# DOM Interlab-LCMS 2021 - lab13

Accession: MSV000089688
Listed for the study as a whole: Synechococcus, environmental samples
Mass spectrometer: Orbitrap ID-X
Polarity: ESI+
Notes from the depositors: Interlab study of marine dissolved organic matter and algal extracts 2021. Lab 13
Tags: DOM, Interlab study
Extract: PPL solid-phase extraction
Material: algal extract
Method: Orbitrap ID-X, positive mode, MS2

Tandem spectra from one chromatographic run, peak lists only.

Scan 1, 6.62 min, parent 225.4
71.1: 299
85.0: 243
99.1: 999
107.2: 314
109.2: 178
118.1: 157
149.2: 168
165.3: 131
167.3: 296
183.3: 354
207.3: 525
225.4: 203
225.4: 212
225.4: 168

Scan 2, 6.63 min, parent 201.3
81.2: 35
95.2: 51
99.1: 48
123.2: 199
123.2: 111
138.2: 418
151.2: 56
154.2: 61
169.2: 322
171.2: 205
183.3: 54
184.2: 703
186.2: 507
201.3: 999

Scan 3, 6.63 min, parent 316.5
71.1: 34
99.1: 367
119.2: 52
123.2: 104
125.2: 34
137.2: 40
147.2: 45
155.3: 48
165.3: 170
183.3: 999
184.3: 46
201.3: 36
316.5: 86

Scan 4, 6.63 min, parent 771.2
95.1: 238
121.2: 101
145.2: 155
147.2: 999
165.2: 78
173.5: 91
173.5: 367
173.6: 67
189.3: 105
191.3: 417
235.3: 163
718.1: 157
719.1: 89
771.2: 205

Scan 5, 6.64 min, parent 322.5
173.5: 62
178.3: 27
206.4: 24
208.4: 35
220.4: 51
235.2: 50
258.4: 25
260.5: 116
276.5: 102
304.5: 192
322.5: 22
322.5: 21
322.5: 999
322.6: 154

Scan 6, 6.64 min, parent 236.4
110.1: 125
127.1: 41
132.1: 37
138.2: 47
154.1: 79
173.1: 66
173.5: 46
177.3: 43
195.3: 192
195.3: 34
195.3: 87
236.4: 156
236.4: 999
236.4: 190

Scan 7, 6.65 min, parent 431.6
97.2: 111
99.1: 57
125.2: 185
153.2: 121
173.2: 58
173.5: 110
189.3: 126
203.3: 130
227.4: 94
259.4: 999
260.4: 115
307.4: 54
325.4: 54
363.5: 69

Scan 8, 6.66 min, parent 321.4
105.6: 37
173.5: 309
205.3: 143
211.5: 39
235.2: 152
280.4: 39
285.5: 44
303.5: 59
304.5: 44
321.4: 999
321.5: 228
321.5: 85
321.5: 263
321.6: 41

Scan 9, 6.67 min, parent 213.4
85.0: 180
98.2: 63
103.1: 43
111.2: 57
123.2: 54
132.1: 46
144.1: 40
149.2: 90
150.1: 47
167.3: 40
173.5: 47
195.4: 102
213.4: 44
213.4: 999

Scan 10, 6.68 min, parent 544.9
173.5: 50
173.5: 87
290.5: 82
308.5: 43
309.5: 38
355.6: 40
364.6: 47
382.6: 999
382.7: 48
383.6: 250
544.9: 684

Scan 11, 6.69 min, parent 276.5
77.5: 15
100.1: 15
111.2: 14
147.2: 24
171.3: 17
173.5: 31
235.3: 286
235.4: 27
236.3: 35
241.3: 18
258.4: 25
276.4: 62
276.5: 999
276.5: 371

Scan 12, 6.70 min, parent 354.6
103.2: 144
147.2: 251
173.3: 174
173.5: 75
223.4: 65
245.3: 147
249.1: 60
278.5: 76
304.5: 440
305.5: 61
318.5: 78
336.5: 365
354.6: 71
354.6: 999

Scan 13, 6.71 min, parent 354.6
103.2: 91
147.2: 221
173.3: 138
173.5: 64
245.3: 87
263.3: 116
276.5: 80
278.5: 55
304.5: 399
309.2: 48
318.5: 107
336.5: 475
337.6: 50
354.6: 999

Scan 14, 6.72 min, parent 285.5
99.2: 240
101.2: 41
125.2: 224
127.2: 53
139.2: 42
150.2: 43
173.5: 32
205.3: 42
209.3: 79
216.3: 60
239.4: 159
251.4: 200
269.4: 203
285.5: 999

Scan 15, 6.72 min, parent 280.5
74.2: 44
85.0: 54
93.2: 40
173.5: 113
217.2: 96
219.3: 75
220.3: 155
230.4: 184
234.4: 95
262.4: 725
280.4: 632
280.4: 111
280.5: 999
280.5: 55

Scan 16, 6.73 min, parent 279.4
149.2: 59
173.5: 26
201.2: 105
219.3: 347
220.3: 11
279.4: 999
279.4: 19
279.5: 19

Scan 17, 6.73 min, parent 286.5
101.2: 63
124.2: 49
125.2: 280
127.2: 59
135.3: 47
150.2: 105
205.3: 47
209.3: 89
216.3: 147
230.3: 49
251.4: 295
269.4: 315
286.5: 999
286.5: 139

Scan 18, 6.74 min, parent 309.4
59.1: 219
117.2: 32
171.2: 31
209.3: 85
227.3: 455
245.3: 999
246.3: 40
263.3: 171
268.4: 97
309.5: 44
309.5: 88

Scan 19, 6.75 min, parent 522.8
100.2: 999
101.2: 59
114.2: 73
173.5: 64
243.4: 65
246.4: 55
360.6: 151
361.6: 47
477.6: 47
522.8: 787

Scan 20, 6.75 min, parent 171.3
55.1: 290
72.1: 830
83.2: 237
89.0: 116
89.2: 566
131.1: 52
171.3: 999

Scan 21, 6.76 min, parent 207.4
55.1: 274
57.1: 550
83.2: 67
85.0: 34
89.1: 999
101.2: 70
133.2: 129
151.2: 89

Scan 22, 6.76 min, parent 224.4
55.1: 182
57.1: 292
83.2: 57
89.1: 999
93.2: 50
101.2: 100
114.1: 53
133.2: 262
145.3: 113
151.2: 351
207.4: 373
224.4: 81

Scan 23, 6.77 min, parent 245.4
55.1: 59
83.2: 38
111.4: 40
115.1: 74
121.2: 45
125.2: 39
132.8: 37
173.5: 134
173.5: 62
177.1: 142
228.4: 58
245.4: 999
245.4: 94
245.4: 208

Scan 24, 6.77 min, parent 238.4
55.1: 116
57.1: 201
89.1: 931
107.2: 100
133.2: 325
133.2: 118
145.3: 221
151.2: 551
179.3: 218
197.3: 413
207.4: 999
238.4: 112
238.4: 91
238.4: 204

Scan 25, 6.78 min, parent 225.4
57.1: 298
85.0: 284
89.1: 999
90.2: 443
99.1: 303
109.2: 444
133.2: 218
134.2: 214
151.2: 248
152.3: 293
207.3: 338
208.4: 488
225.4: 268
225.4: 244

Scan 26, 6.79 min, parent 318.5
82.1: 192
105.1: 48
108.2: 42
150.2: 80
168.3: 35
173.5: 79
196.3: 999
197.3: 42
318.5: 648
318.5: 47

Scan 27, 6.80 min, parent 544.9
173.5: 69
290.5: 52
291.5: 82
382.6: 389
383.6: 999
384.6: 216

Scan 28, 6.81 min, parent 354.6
88.1: 51
136.2: 37
150.2: 56
166.3: 68
173.5: 38
249.1: 88
294.5: 51
304.5: 371
305.5: 70
318.5: 193
336.5: 596
337.6: 96
354.5: 114
354.6: 999

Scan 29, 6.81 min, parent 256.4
86.2: 21
133.0: 59
153.2: 17
173.5: 49
193.3: 21
196.3: 53
197.3: 28
212.4: 215
224.3: 139
227.9: 17
256.4: 999
256.4: 47
256.5: 32
256.5: 42

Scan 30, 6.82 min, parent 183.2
57.0: 212
73.0: 105
95.2: 90
99.1: 292
114.1: 999
119.1: 336
123.2: 312
132.1: 160
141.2: 85
142.1: 182
142.1: 108
151.2: 98
173.5: 137
183.4: 148

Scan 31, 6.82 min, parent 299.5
85.1: 17
95.2: 24
127.2: 105
146.8: 17
146.8: 21
146.9: 20
173.5: 23
236.1: 18
253.5: 161
265.4: 23
283.4: 27
299.5: 58
299.5: 999
299.6: 18

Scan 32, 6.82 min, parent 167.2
57.0: 88
85.0: 999
103.1: 197
107.2: 40
121.1: 96
126.1: 152
144.1: 104
167.2: 38
167.3: 55

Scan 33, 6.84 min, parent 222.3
58.1: 518
91.1: 313
112.1: 229
118.2: 135
119.2: 567
135.2: 444
140.1: 142
163.2: 244
173.5: 197
178.3: 519
204.4: 86
222.3: 999
222.4: 265
222.4: 468

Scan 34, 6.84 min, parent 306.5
97.2: 25
100.2: 84
137.2: 120
139.3: 28
171.3: 43
173.5: 91
183.1: 40
265.4: 29
270.5: 25
288.5: 341
290.5: 38
306.5: 65
306.5: 999
306.5: 31

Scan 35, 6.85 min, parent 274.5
104.2: 88
109.2: 28
111.2: 41
113.2: 35
140.6: 24
173.5: 46
174.3: 35
193.3: 40
228.4: 31
239.4: 53
256.4: 110
256.4: 78
274.5: 999
274.5: 126

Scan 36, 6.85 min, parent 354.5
80.1: 126
88.1: 279
95.2: 199
155.3: 70
166.3: 95
175.3: 84
202.3: 150
203.3: 99
234.4: 130
262.4: 165
294.5: 568
336.5: 72
354.5: 999
354.6: 127

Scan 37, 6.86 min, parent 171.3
55.1: 234
72.1: 800
83.2: 197
89.2: 608
171.3: 999

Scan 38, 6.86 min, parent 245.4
79.1: 201
81.2: 177
93.2: 245
95.2: 132
119.2: 114
121.2: 786
135.3: 232
139.2: 322
145.2: 189
163.3: 425
181.3: 157
185.3: 165
227.4: 318
245.4: 999

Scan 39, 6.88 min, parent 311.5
109.2: 98
125.2: 162
131.1: 90
135.2: 106
161.3: 156
169.2: 199
187.2: 193
209.3: 136
211.3: 130
229.3: 428
247.3: 351
247.3: 113
270.3: 245
311.5: 999

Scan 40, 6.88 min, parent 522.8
114.2: 805
115.2: 68
154.3: 143
173.5: 101
173.5: 80
228.4: 65
229.4: 117
246.4: 620
247.4: 86
360.6: 204
361.6: 62
408.6: 172
409.6: 33
522.8: 999

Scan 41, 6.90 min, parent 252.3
59.1: 67
79.7: 56
112.6: 55
136.2: 73
173.5: 234
193.3: 157
211.3: 60
229.3: 846
234.4: 183
247.3: 999
252.3: 409
252.4: 340
252.4: 287
252.5: 73

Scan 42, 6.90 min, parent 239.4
89.1: 77
137.2: 37
151.3: 297
152.3: 33
165.3: 39
221.4: 999
239.4: 34
239.4: 731

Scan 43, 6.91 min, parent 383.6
173.5: 129
173.5: 161
175.3: 97
177.3: 188
211.3: 228
229.3: 999
247.3: 189
252.3: 138
361.4: 174
383.6: 717
383.6: 291
383.6: 460
383.6: 127
383.7: 370

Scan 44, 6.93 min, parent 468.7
133.2: 70
151.3: 92
173.5: 97
253.4: 204
271.4: 999
272.4: 125

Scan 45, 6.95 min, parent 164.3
80.1: 14
93.1: 118
94.2: 36
100.1: 66
106.2: 16
107.2: 14
118.2: 41
121.2: 14
123.2: 25
123.2: 100
141.2: 11
164.2: 14
164.3: 28
164.3: 999

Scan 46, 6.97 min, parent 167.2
57.0: 100
85.0: 999
103.1: 220
121.1: 75
126.1: 145
144.1: 83
167.2: 40

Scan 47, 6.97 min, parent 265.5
109.2: 42
139.3: 99
218.4: 37
220.4: 44
222.4: 39
224.3: 999
225.4: 81
236.4: 154
248.4: 224
265.5: 36
265.5: 609

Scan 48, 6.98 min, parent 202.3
55.1: 335
67.1: 74
79.1: 116
81.2: 61
83.2: 229
97.2: 439
107.2: 304
124.2: 119
125.2: 464
135.2: 184
142.3: 149
152.3: 74
153.2: 175
170.3: 999

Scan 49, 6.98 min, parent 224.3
58.1: 87
60.1: 52
79.1: 108
89.1: 43
91.1: 49
93.2: 383
98.1: 44
114.1: 436
121.2: 159
132.1: 87
142.1: 224
160.1: 96
165.2: 261
224.3: 999

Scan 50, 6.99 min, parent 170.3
55.1: 134
55.1: 999
57.1: 208
67.1: 183
79.1: 335
81.2: 177
83.2: 566
97.2: 610
107.2: 523
124.2: 328
125.2: 550
135.2: 223
142.3: 230
170.3: 504

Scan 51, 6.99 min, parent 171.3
55.1: 292
72.1: 831
83.2: 197
89.2: 648
171.3: 999

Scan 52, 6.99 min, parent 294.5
72.2: 141
93.2: 13
101.2: 12
146.8: 16
146.8: 25
146.9: 12
173.5: 22
195.3: 117
195.3: 16
248.4: 17
276.5: 316
294.5: 338
294.5: 999
294.5: 20

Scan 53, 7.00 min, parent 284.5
93.2: 34
114.2: 999
152.3: 34
153.2: 45
170.3: 146
171.3: 51
173.5: 32
173.5: 34
284.4: 50
284.5: 341
284.6: 141

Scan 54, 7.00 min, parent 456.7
97.2: 44
125.2: 110
153.2: 39
189.3: 84
203.3: 297
204.3: 31
227.4: 146
245.4: 69
259.4: 999
260.4: 125
277.4: 88

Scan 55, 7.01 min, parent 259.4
55.1: 564
57.1: 184
67.1: 171
81.2: 169
83.2: 271
97.2: 811
99.1: 191
107.2: 384
125.2: 999
171.3: 229
173.1: 215
189.3: 359
203.3: 495
259.4: 782

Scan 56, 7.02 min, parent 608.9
173.5: 42
290.5: 171
308.5: 73
364.6: 38
382.6: 999
383.6: 280
424.7: 31
510.8: 103
511.8: 44
590.8: 311
591.9: 134
608.9: 45

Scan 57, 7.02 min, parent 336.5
151.2: 82
162.2: 334
173.5: 271
190.2: 90
207.3: 331
208.3: 687
233.3: 57
286.5: 133
304.5: 166
318.5: 236
319.4: 184
319.6: 50
336.5: 999
336.6: 35

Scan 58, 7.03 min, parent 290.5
69.0: 25
85.1: 26
146.9: 43
169.3: 35
173.5: 44
205.4: 27
232.3: 145
232.4: 25
249.3: 110
249.4: 26
250.3: 41
272.5: 92
290.5: 73
290.5: 999

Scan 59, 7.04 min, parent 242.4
93.2: 214
94.2: 232
106.2: 329
113.2: 201
133.2: 245
134.2: 760
145.2: 201
160.2: 230
173.5: 594
173.5: 290
191.3: 235
216.4: 371
226.4: 999
227.4: 289

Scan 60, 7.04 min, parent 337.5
162.2: 669
190.2: 221
192.3: 199
207.3: 733
208.3: 999
215.1: 307
233.2: 646
288.4: 362
319.4: 284
320.5: 265
337.4: 206
337.5: 440
337.6: 555
337.6: 146

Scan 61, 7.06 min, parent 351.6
93.2: 50
95.2: 55
99.1: 74
173.5: 124
173.5: 54
177.3: 38
196.2: 43
302.5: 45
315.5: 45
333.5: 61
334.5: 119
351.5: 50
351.5: 159
351.6: 999

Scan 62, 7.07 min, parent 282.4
60.1: 802
97.2: 57
123.2: 51
136.2: 190
173.5: 160
192.2: 54
195.3: 999
200.4: 59
248.5: 52
250.3: 313
282.4: 933
282.5: 87
282.5: 160
282.6: 102

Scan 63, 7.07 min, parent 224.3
58.1: 127
60.1: 75
79.1: 188
91.1: 114
93.2: 615
114.1: 592
121.2: 239
132.1: 247
142.1: 208
155.1: 182
160.1: 251
165.2: 409
183.2: 133
224.4: 999

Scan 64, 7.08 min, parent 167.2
57.0: 107
85.0: 999
103.1: 206
107.2: 37
121.1: 97
126.1: 159
144.1: 95
167.2: 31

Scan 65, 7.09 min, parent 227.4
71.1: 87
99.1: 762
101.1: 195
107.2: 257
109.2: 89
120.1: 84
121.2: 132
123.2: 114
139.2: 331
149.2: 102
167.3: 126
169.3: 185
181.3: 999
227.4: 91

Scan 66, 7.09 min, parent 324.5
59.1: 39
99.1: 32
115.2: 93
116.2: 34
173.5: 48
173.5: 50
206.3: 39
288.5: 140
306.5: 999
307.5: 73
324.5: 259

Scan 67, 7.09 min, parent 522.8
140.2: 187
146.9: 74
173.5: 55
214.4: 123
215.3: 112
232.4: 999
233.4: 85
271.1: 48
274.4: 58
360.6: 194
394.6: 352
395.6: 80
471.0: 50
522.8: 620

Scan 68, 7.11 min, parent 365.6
76.9: 24
99.1: 41
101.2: 35
114.2: 65
146.1: 28
148.4: 28
164.6: 26
173.5: 235
223.3: 37
265.0: 25
324.4: 24
365.5: 37
365.6: 999
365.6: 96

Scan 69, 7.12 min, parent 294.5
93.2: 19
98.6: 16
156.3: 16
173.5: 132
198.4: 15
221.2: 15
231.4: 15
248.4: 49
258.4: 18
276.5: 430
277.4: 22
277.5: 17
294.5: 41
294.5: 999

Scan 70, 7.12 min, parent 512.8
163.3: 90
173.5: 323
181.3: 156
191.3: 228
209.3: 226
227.4: 257
228.4: 54
241.4: 77
283.4: 579
284.4: 140
301.5: 65
315.5: 999
316.5: 265
333.5: 66

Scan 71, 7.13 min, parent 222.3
58.1: 361
91.1: 238
112.1: 115
119.2: 316
120.2: 999
135.2: 233
162.3: 155
163.2: 152
178.3: 237
180.3: 175
204.4: 327
222.3: 765
222.4: 253
222.4: 131

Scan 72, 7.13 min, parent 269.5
81.2: 130
95.2: 196
107.2: 109
109.2: 99
115.2: 275
123.2: 141
129.3: 582
147.3: 103
155.3: 681
173.5: 115
221.3: 96
228.5: 132
251.4: 107
269.5: 999

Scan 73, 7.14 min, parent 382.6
115.2: 78
173.2: 33
173.5: 165
258.5: 34
290.5: 304
291.5: 43
308.5: 153
359.4: 217
360.4: 36
364.6: 53
365.6: 38
365.6: 33
382.4: 38
382.6: 999

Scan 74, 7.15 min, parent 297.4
85.0: 117
95.2: 98
109.2: 223
117.2: 129
159.1: 100
173.5: 187
195.3: 110
215.1: 193
233.2: 310
256.5: 209
297.4: 999
297.4: 300
297.5: 160
297.5: 260

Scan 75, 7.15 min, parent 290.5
81.2: 53
146.9: 62
164.3: 271
173.5: 65
192.3: 330
204.3: 72
206.4: 287
232.3: 174
250.3: 84
272.5: 74
290.5: 172
290.5: 574
290.5: 999
290.6: 64

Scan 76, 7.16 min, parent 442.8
80.6: 62
114.2: 865
134.7: 62
173.5: 305
227.4: 121
228.4: 442
245.4: 211
281.4: 92
340.6: 74
341.6: 374
358.6: 131
424.7: 94
425.7: 63
442.8: 999

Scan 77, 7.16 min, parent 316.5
100.1: 57
109.2: 129
127.2: 62
160.3: 61
172.3: 57
173.5: 116
173.5: 87
212.4: 58
281.4: 59
281.5: 126
299.4: 61
316.5: 102
316.5: 999
316.6: 92

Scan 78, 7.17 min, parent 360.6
99.1: 61
100.2: 999
109.2: 45
114.2: 77
129.1: 77
143.2: 57
163.2: 90
173.5: 251
225.4: 82
319.5: 47
325.5: 56
342.6: 51
360.6: 112
360.6: 158

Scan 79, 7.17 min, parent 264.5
145.2: 21
146.8: 21
146.9: 32
150.3: 47
173.5: 35
219.4: 49
223.3: 440
224.3: 29
232.4: 91
246.4: 45
246.4: 113
264.4: 98
264.5: 999
264.5: 34

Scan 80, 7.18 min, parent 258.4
123.2: 81
151.2: 88
165.3: 88
173.1: 216
173.5: 180
173.5: 425
183.3: 999
191.2: 138
193.3: 136
196.2: 73
196.2: 96
214.2: 139
225.3: 110
243.4: 199

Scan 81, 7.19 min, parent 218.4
81.2: 76
95.2: 161
105.2: 155
115.1: 62
123.2: 689
133.2: 48
151.2: 999
169.3: 57
177.1: 75
183.3: 288
187.3: 77
201.3: 147
218.4: 548
218.4: 81

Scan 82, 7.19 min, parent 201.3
67.1: 43
79.1: 102
81.2: 147
95.2: 311
105.2: 234
123.2: 999
133.2: 73
141.2: 36
151.2: 811
183.3: 63

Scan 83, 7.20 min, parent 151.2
67.1: 143
79.1: 97
81.2: 75
87.1: 45
89.1: 53
89.6: 35
91.1: 39
93.2: 36
95.1: 39
95.2: 188
100.1: 37
105.2: 278
123.2: 999
151.2: 116

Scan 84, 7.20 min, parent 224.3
58.1: 129
60.1: 83
79.1: 193
91.1: 94
93.2: 631
114.1: 565
121.2: 239
132.1: 242
142.1: 172
155.1: 180
160.1: 275
165.2: 417
183.2: 159
224.4: 999

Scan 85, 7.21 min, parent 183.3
57.0: 52
67.1: 56
79.1: 115
81.2: 64
95.2: 354
105.2: 229
114.1: 344
119.1: 106
123.2: 999
132.1: 52
133.2: 55
142.1: 62
151.2: 461
183.4: 65

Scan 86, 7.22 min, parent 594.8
85.1: 76
91.1: 110
97.2: 59
145.2: 95
161.2: 311
163.2: 75
173.5: 92
173.5: 282
199.4: 44
235.3: 999
236.3: 153
253.4: 570
254.4: 71
552.7: 49

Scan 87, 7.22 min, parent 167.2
57.0: 90
85.0: 999
103.1: 171
121.1: 83
126.1: 135
144.1: 92
167.2: 31
167.3: 52

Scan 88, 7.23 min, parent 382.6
173.5: 30
262.5: 13
290.5: 330
291.5: 53
308.5: 50
359.4: 15
364.6: 19
382.6: 10
382.6: 999

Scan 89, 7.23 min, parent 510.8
161.3: 58
173.5: 251
189.3: 194
207.3: 91
225.3: 355
281.4: 999
282.4: 229
299.4: 104
313.5: 571
314.5: 109
331.5: 73
332.5: 54
371.2: 51
510.8: 61

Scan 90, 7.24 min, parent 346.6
60.1: 999
139.2: 63
142.3: 87
155.3: 107
160.3: 123
173.3: 105
173.5: 76
196.3: 73
211.3: 77
232.4: 71
293.5: 66
346.5: 88
346.6: 66
346.6: 307

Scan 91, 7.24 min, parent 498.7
97.2: 131
118.8: 59
161.2: 66
163.2: 333
173.5: 294
224.2: 57
235.3: 260
237.3: 999
238.3: 213
253.4: 71
255.4: 437
256.4: 63
498.7: 58
498.8: 57
